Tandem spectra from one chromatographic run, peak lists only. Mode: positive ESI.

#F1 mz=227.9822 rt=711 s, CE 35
135.0986: 41; 186.8467: 999; 191.0051: 92; 209.2187: 205; 210.1124: 91; 211.0558: 40

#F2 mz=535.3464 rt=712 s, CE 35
266.9770: 128; 281.0380: 468; 519.3438: 999

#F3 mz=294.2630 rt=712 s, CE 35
249.1197: 999; 253.0042: 51

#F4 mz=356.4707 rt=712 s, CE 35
293.0139: 350; 296.2974: 207; 296.9854: 612; 310.0736: 244; 310.9278: 541; 314.6839: 863;
315.8684: 139; 329.0622: 278; 338.2648: 999; 339.0093: 266

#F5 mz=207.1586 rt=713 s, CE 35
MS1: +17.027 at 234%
88.9650: 226; 133.0423: 554; 145.0842: 355; 151.0731: 999; 160.9887: 42; 189.1499: 146;
190.9965: 53

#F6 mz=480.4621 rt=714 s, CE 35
311.1186: 122; 372.9799: 999; 420.7354: 322; 434.7781: 415; 439.8098: 209; 457.7492: 159;
459.3204: 145; 461.9189: 749; 462.7447: 429

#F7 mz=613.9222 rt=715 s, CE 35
268.1738: 925; 282.2603: 725; 358.2312: 999; 595.8060: 349; 597.2756: 506

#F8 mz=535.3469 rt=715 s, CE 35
264.9423: 51; 267.1369: 155; 281.0909: 367; 519.1234: 999

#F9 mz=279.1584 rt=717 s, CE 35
149.0215: 336; 167.0077: 58; 205.0111: 999; 261.1743: 100

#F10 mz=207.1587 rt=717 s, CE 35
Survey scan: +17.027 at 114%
88.9996: 194; 132.9949: 462; 145.0663: 317; 151.0573: 999; 161.0043: 50; 189.1514: 112;
190.9969: 46

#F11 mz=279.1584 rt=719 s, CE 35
148.9388: 258; 166.9538: 46; 203.1466: 40; 204.1539: 44; 204.8789: 999; 237.1469: 43;
237.9760: 42; 261.1545: 89

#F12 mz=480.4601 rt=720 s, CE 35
156.0128: 96; 331.2357: 270; 409.0374: 180; 434.9676: 265; 438.9305: 360; 444.2303: 896;
452.2076: 999; 455.7901: 176; 461.5479: 158; 462.9380: 357

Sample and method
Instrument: LTQ-FT (Thermo Fisher Scientific)
This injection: blank injection
Data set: LC-MS analysis of parsley
Repository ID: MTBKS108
